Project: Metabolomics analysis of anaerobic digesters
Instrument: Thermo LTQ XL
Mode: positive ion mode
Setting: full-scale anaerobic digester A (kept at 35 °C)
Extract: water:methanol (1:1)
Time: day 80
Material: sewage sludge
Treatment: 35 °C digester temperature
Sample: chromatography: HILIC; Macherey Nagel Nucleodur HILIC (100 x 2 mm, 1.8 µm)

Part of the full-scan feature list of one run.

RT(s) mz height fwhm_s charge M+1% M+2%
349 153.053 8.6e3 38 - - -
350 104.992 2.8e4 8 - - -
350 112.048 2.4e4 10 - - -
350 152.059 9.5e3 13 - - -
350 152.059 9.0e3 5 - - -
351 324.070 1.3e5 76 - - -
351 318.300 1.0e5 26 - - -
351 246.242 2.2e4 21 - - -
351 307.063 1.1e4 29 - - -
351 512.415 8.9e3 5 - - -
352 74.096 4.0e4 36 - - -
352 471.183 1.5e4 15 - - -
353 152.959 2.7e4 12 - - -
353 96.921 1.8e4 35 - - -
353 168.933 1.2e4 14 - - -
353 372.347 7.9e3 35 - - -
353 459.351 1.4e4 15 - - -
354 491.298 1.6e5 14 1 33 8
355 244.093 7.1e4 29 - - -
355 287.117 6.5e4 22 - - -
355 165.113 2.7e4 5 - - -
355 290.086 2.0e4 17 - - -
355 190.012 1.6e4 14 - - -
355 288.253 1.6e4 32 - - -
355 498.400 1.1e4 14 - - -
355 60.063 8.0e3 10 - - -
356 306.060 1.1e5 24 - - -
356 476.306 4.7e4 26 - - -
356 511.396 3.6e4 16 1 34 -
356 200.902 1.8e4 25 - - -
356 308.058 9.7e3 18 - - -
356 205.874 8.2e3 34 - - -
357 497.235 1.2e4 20 - - -
357 184.928 9.1e3 36 - - -
357 526.430 8.9e3 33 - - -
358 114.893 1.0e4 23 - - -
359 286.151 2.1e4 25 - - -
359 164.106 7.9e3 7 - - -
360 159.043 1.8e4 10 - - -
361 114.091 1.7e4 29 - - -
361 113.071 1.6e4 19 - - -
361 326.157 1.3e4 22 - - -
361 245.096 9.8e3 20 - - -
362 326.378 2.5e5 7 1 17 -
362 112.895 2.4e4 31 - - -
362 111.066 2.3e4 24 - - -
363 101.071 2.6e5 19 - - -
363 74.096 4.9e4 34 - - -
363 405.332 8.8e3 15 - - -
363 172.152 8.5e3 17 - - -
363 104.992 2.7e4 16 - - -
363 477.310 9.4e3 44 - - -
364 286.310 2.2e4 15 - - -
364 326.068 9.3e3 8 - - -
365 360.223 2.8e4 21 - - -
365 96.922 1.5e4 11 - - -
365 523.302 1.3e4 33 - - -
365 381.152 1.3e4 20 - - -
365 244.263 1.0e4 17 - - -
365 105.042 8.0e3 20 - - -
366 120.966 2.2e4 26 - - -
367 118.086 4.8e4 18 - - -
367 342.212 4.0e4 36 - - -
367 124.086 1.9e4 44 - - -
367 136.940 1.5e4 32 - - -
367 360.362 1.3e4 11 - - -
367 397.294 7.9e3 18 - - -
367 362.326 7.6e3 17 - - -
368 165.109 2.8e4 20 - - -
368 413.288 9.4e3 14 - - -
369 118.086 5.6e4 30 - - -
369 438.378 1.4e4 50 - - -
369 247.209 9.1e3 27 - - -
369 419.277 9.0e3 25 - - -
369 496.420 8.7e3 23 - - -
369 507.329 7.7e3 8 - - -
370 356.388 5.2e4 9 1 33 -
370 270.315 4.5e4 8 - - -
370 81.988 1.6e4 15 - - -
370 363.141 1.5e4 28 - - -
370 177.032 1.0e4 37 - - -
370 429.261 8.6e3 17 - - -
370 388.253 8.4e3 15 - - -
370 343.215 8.2e3 12 - - -
371 406.202 7.6e4 49 - - -
371 332.331 6.3e4 8 - - -
371 176.139 1.9e4 19 - - -
371 474.290 1.8e4 28 - - -
371 495.219 1.4e4 9 - - -
371 282.048 1.2e4 25 - - -
371 394.353 8.7e3 33 - - -
371 463.303 8.6e3 8 - - -
371 303.309 8.0e3 14 - - -
372 101.071 3.0e5 11 1 2 -
372 408.332 1.3e4 17 - - -
372 325.073 1.3e4 13 - - -
372 60.063 1.0e4 19 - - -
373 164.113 9.0e3 13 - - -
373 302.305 4.6e4 9 - - -
373 333.334 1.5e4 7 - - -
373 83.060 1.3e4 20 - - -
373 302.269 9.2e3 26 - - -
373 365.178 7.6e3 15 - - -
374 271.319 9.3e3 9 - - -
375 123.091 1.0e5 18 - - -
375 171.149 5.3e4 66 - - -
375 340.357 8.9e3 11 - - -
375 391.284 8.5e3 12 - - -
377 292.275 1.6e4 12 - - -
377 452.358 9.8e3 22 - - -
378 287.116 3.9e4 8 - - -
379 274.300 2.5e4 20 - - -
379 274.245 2.4e4 13 - - -
379 274.243 2.4e4 11 - - -
379 274.248 2.3e4 25 - - -
379 274.236 1.8e4 32 - - -
379 274.310 1.5e4 4 - - -
379 212.118 1.0e4 10 - - -
379 124.095 9.8e3 10 - - -
380 274.261 7.4e4 9 - - -
380 274.233 1.9e4 4 - - -
380 274.311 1.9e4 12 - - -
380 274.227 1.3e4 9 - - -
380 274.319 1.2e4 11 - - -
381 274.288 6.7e4 14 1 15 -
381 274.338 2.7e4 13 - - -
381 104.992 1.7e4 9 - - -
381 256.257 1.4e4 15 - - -
381 275.331 7.9e3 17 - - -
381 567.328 7.9e3 13 - - -
382 287.116 4.0e4 4 - - -
382 407.206 2.4e4 23 - - -
382 275.145 1.0e4 13 - - -
382 207.159 8.9e3 5 - - -
382 391.352 1.1e4 22 - - -
382 275.289 1.1e4 10 - - -
383 520.332 4.4e4 30 - - -
383 573.556 1.3e4 9 - - -
384 274.267 1.9e5 16 1 28 -
384 274.282 1.5e5 6 1 15 -
384 123.091 8.7e4 13 - - -
384 274.298 2.9e4 11 2 27 -
384 275.283 2.6e4 21 - - -
384 112.895 1.8e4 22 - - -
384 83.060 1.5e4 12 - - -
385 300.289 1.7e5 11 1 19 -
385 274.294 3.3e4 21 - - -
385 274.295 3.2e4 11 - - -
385 274.255 3.0e4 13 - - -
386 60.044 3.2e5 6 - - -
386 358.342 5.2e4 11 1 22 -
386 274.142 3.2e4 20 - - -
386 274.302 2.0e4 20 - - -
386 274.315 1.7e4 12 - - -
387 101.071 3.5e5 12 - - -
387 274.289 5.4e4 7 - - -
387 521.335 1.7e4 17 - - -
387 262.238 1.7e4 14 - - -
387 274.328 8.3e3 13 - - -
388 368.425 8.0e4 8 1 30 -
388 342.373 1.8e4 11 - - -
389 274.260 5.0e4 14 - - -
389 286.273 3.7e4 17 - - -
389 541.261 1.8e4 15 - - -
389 112.888 1.5e4 22 - - -
389 242.238 1.1e4 18 - - -
389 199.180 1.0e4 31 - - -
389 274.226 8.2e3 8 - - -
390 318.279 2.7e4 11 - - -
390 152.056 2.4e4 14 - - -
390 452.394 9.1e3 13 - - -
390 112.624 8.8e3 19 - - -
391 274.238 2.2e4 21 - - -
391 340.393 9.3e3 7 - - -
391 274.280 1.7e5 20 - - -
391 274.268 1.6e5 7 - - -
391 272.258 5.0e4 18 1 22 -
391 284.098 4.7e4 30 - - -
391 322.054 1.4e4 11 - - -
391 124.095 8.6e3 6 - - -
392 231.251 8.9e3 8 - - -
392 326.067 7.7e3 13 - - -
393 330.311 1.9e4 12 - - -
393 334.295 9.8e3 15 - - -
393 101.072 9.4e3 4 - - -
393 432.279 8.2e3 16 - - -
394 316.296 2.7e4 14 - - -
394 643.468 2.4e4 13 2 51 -
394 312.362 1.7e4 9 - - -
394 614.948 1.5e4 6 - - -
394 518.316 1.3e4 33 - - -
394 274.339 1.1e4 20 - - -
394 277.283 7.7e3 8 - - -
395 258.242 2.3e5 11 1 11 -
395 585.426 3.0e4 10 - - -
396 526.430 8.5e3 6 - - -
396 701.511 7.9e3 11 - - -
397 246.242 1.2e5 16 1 13 -
397 310.347 1.1e4 8 - - -
398 60.044 3.1e5 13 - - -
398 287.116 4.6e4 14 - - -
398 556.405 3.0e4 13 - - -
398 614.446 2.2e4 12 - - -
399 276.280 7.2e4 9 - - -
399 258.279 3.4e4 13 - - -
399 672.490 1.5e4 12 2 56 -
399 303.308 8.7e3 38 - - -
400 284.331 3.2e4 12 1 28 -
400 371.265 2.0e4 16 - - -
400 393.247 1.0e4 17 - - -
400 537.848 8.1e3 5 - - -
400 702.011 7.7e3 10 - - -
400 242.284 1.3e5 36 1 14 -
400 585.927 2.0e4 14 2 62 -
400 498.363 1.8e4 14 - - -
400 536.326 1.6e4 28 1 42 -
400 114.091 1.4e4 22 - - -
400 274.208 1.0e4 18 - - -
400 547.401 8.5e3 9 - - -
401 362.326 3.7e4 16 1 29 -
401 556.906 2.3e4 13 - - -
401 113.071 9.9e3 8 - - -
402 60.044 3.2e5 5 - - -
402 527.384 3.0e4 11 2 45 -
402 256.300 9.7e3 14 - - -
402 164.106 8.8e3 19 - - -
403 564.358 4.3e4 17 1 22 -
403 429.318 2.1e4 15 1 29 -
403 275.271 1.9e4 12 - - -
403 164.106 1.2e4 6 - - -
403 325.072 7.8e3 19 - - -
404 165.109 2.9e4 14 - - -
404 320.295 2.7e4 14 1 25 -
404 328.321 2.5e4 53 - - -
404 199.180 1.1e4 50 - - -
404 316.321 9.0e3 30 - - -
405 64.015 1.3e5 19 - - -
405 325.227 1.6e4 8 - - -
405 81.044 8.8e3 28 - - -
406 60.044 3.1e5 5 - - -
406 176.139 2.4e4 26 - - -
406 314.269 9.1e3 18 - - -
407 120.966 1.1e4 5 - - -
407 114.892 8.0e3 26 - - -
408 228.268 5.1e4 10 1 17 -
408 585.287 1.4e4 15 1 44 -
408 151.096 7.7e3 13 - - -
409 111.066 1.1e4 28 - - -
409 218.211 6.0e4 15 - - -
409 165.109 4.8e4 5 - - -
409 330.336 3.8e4 34 1 22 -
409 214.253 2.7e4 13 - - -
409 113.071 8.2e3 10 - - -
409 415.324 7.5e3 9 - - -
410 356.352 2.8e4 19 1 24 -
410 114.091 1.5e4 55 - - -
410 81.988 9.3e3 5 - - -
410 549.398 8.9e3 10 - - -
410 435.250 8.7e3 25 - - -
411 79.989 3.5e5 57 - - -
411 165.113 5.7e4 21 - - -
411 274.270 5.4e4 7 - - -
411 358.368 2.3e4 34 - - -
411 247.209 1.9e4 23 - - -
411 117.113 1.2e4 9 - - -
411 262.201 1.2e4 14 - - -
412 278.211 2.1e4 14 - - -
412 170.128 1.2e4 5 - - -
412 624.482 9.2e3 10 - - -
412 153.090 8.8e3 14 - - -
413 630.441 1.0e4 17 - - -
414 200.237 1.8e5 7 1 9 -
414 601.281 1.0e4 14 - - -
414 344.166 9.3e3 8 - - -
415 372.347 1.9e4 33 - - -
415 286.310 7.5e3 16 - - -
416 246.206 1.4e5 26 - - -
416 165.109 5.1e4 5 - - -
416 260.258 1.5e4 8 - - -
416 463.302 9.4e3 21 - - -
417 186.221 1.3e5 9 1 8 -
418 74.096 5.6e4 49 - - -
418 572.399 1.4e4 14 - - -
418 482.404 1.1e4 26 - - -
418 326.068 9.3e3 7 - - -
419 562.342 1.4e4 19 - - -
419 231.245 1.0e4 6 - - -
419 231.255 9.2e3 5 - - -
420 321.152 1.5e4 30 - - -
420 514.358 1.3e4 12 - - -
420 96.922 1.1e4 5 - - -
420 124.095 1.1e4 27 - - -
421 165.109 3.6e4 5 - - -
421 79.029 8.2e3 24 - - -
422 104.992 9.4e3 6 - - -
422 230.259 9.0e3 7 - - -
423 286.120 8.7e3 25 - - -
423 95.024 7.7e3 6 - - -
424 608.384 4.1e4 20 1 29 -
424 580.353 1.4e4 32 - - -
425 60.044 3.6e5 17 1 1 -
425 79.989 2.5e5 4 - - -
425 334.295 1.1e5 9 1 20 -
426 629.314 2.2e4 17 - - -
426 302.268 1.0e4 11 - - -
426 482.404 9.1e3 7 - - -
426 398.274 8.6e3 11 - - -
427 60.044 3.0e5 6 - - -
427 79.989 3.0e5 8 - - -
427 268.098 1.6e4 20 - - -
427 337.126 1.6e4 26 - - -
427 316.196 1.0e4 33 - - -
427 207.159 7.6e3 17 - - -
428 165.109 4.3e4 7 - - -
428 289.284 1.9e4 11 - - -
428 202.216 1.6e4 11 - - -
428 340.760 1.2e4 10 - - -
429 130.159 1.7e5 27 1 8 -
429 114.091 1.9e4 31 - - -
429 303.141 1.2e4 23 - - -
429 104.992 1.2e4 21 - - -
430 81.988 1.8e4 11 - - -
430 151.096 7.6e3 8 - - -
431 288.253 1.1e5 29 - - -
431 345.188 2.1e4 18 - - -
431 59.061 1.2e4 5 - - -
431 407.206 8.1e3 13 - - -
432 298.186 5.2e4 30 1 19 -
433 286.274 1.1e5 9 1 15 -
434 319.115 7.6e4 20 - - -
434 260.222 1.5e4 46 - - -
434 146.093 1.1e4 36 - - -
434 645.310 8.3e3 6 - - -
435 463.302 1.4e4 23 - - -
436 268.103 1.6e4 65 - - -
436 289.256 1.5e4 30 - - -
436 606.368 1.3e4 26 - - -
436 66.149 1.1e4 66 - - -
436 81.987 1.9e4 19 - - -
436 146.980 1.0e4 20 - - -
436 320.119 8.9e3 21 - - -
436 158.996 8.9e3 7 - - -
437 673.340 1.5e4 16 - - -
437 104.992 1.3e4 29 - - -
438 652.411 3.2e4 18 1 44 -
438 67.029 7.9e3 10 - - -
439 118.086 1.5e4 4 - - -
439 287.146 1.5e4 12 - - -
440 274.237 1.6e4 19 - - -
440 288.117 1.3e4 8 - - -
440 228.232 9.9e3 12 - - -
440 685.519 9.6e3 20 - - -
440 207.159 8.3e3 9 - - -
441 340.259 4.6e4 15 2 59 -
441 370.295 1.6e4 65 - - -
441 698.988 1.6e4 8 - - -
441 754.439 1.5e4 27 - - -
441 624.379 1.5e4 25 - - -
442 717.467 3.0e5 21 1 33 7
442 112.896 1.6e4 14 - - -
442 196.952 8.5e3 5 - - -
443 682.521 9.5e3 10 - - -
443 737.565 1.5e5 36 1 42 -
443 753.435 3.7e4 18 - - -
443 679.490 1.7e4 10 - - -
443 326.067 1.4e4 44 - - -
443 250.179 1.1e4 9 - - -
443 194.650 9.8e3 46 - - -
444 60.044 3.9e5 11 - - -
444 361.229 3.0e4 14 2 44 -
444 704.503 1.7e4 22 - - -
444 261.159 1.3e4 12 - - -
444 265.154 1.3e4 8 - - -
444 325.072 1.2e4 30 - - -
444 146.980 1.2e4 9 - - -
444 459.350 1.1e4 12 - - -
445 360.236 9.1e4 13 - - -
446 399.357 2.1e4 13 - - -
446 358.270 1.3e4 18 - - -
447 165.109 5.7e4 4 - - -
447 198.185 3.5e4 107 - - -
447 739.571 1.3e4 29 - - -
447 178.125 1.0e4 23 - - -
447 225.134 8.0e3 7 - - -
448 79.989 3.5e5 19 - - -
448 64.015 2.2e5 41 - - -
448 171.149 5.3e4 176 - - -
449 696.438 2.5e4 12 1 39 -
449 546.399 2.3e4 16 - - -
449 755.434 9.5e3 7 - - -
449 331.173 8.6e3 14 - - -
450 262.201 1.2e4 33 - - -
450 258.242 9.9e3 6 - - -
450 82.052 8.2e3 9 - - -
451 60.044 3.8e5 13 - - -
452 279.170 2.1e4 15 - - -
452 717.368 1.4e4 16 - - -
452 197.164 9.9e3 17 - - -
453 165.109 7.5e4 6 - - -
453 124.086 1.2e4 9 - - -
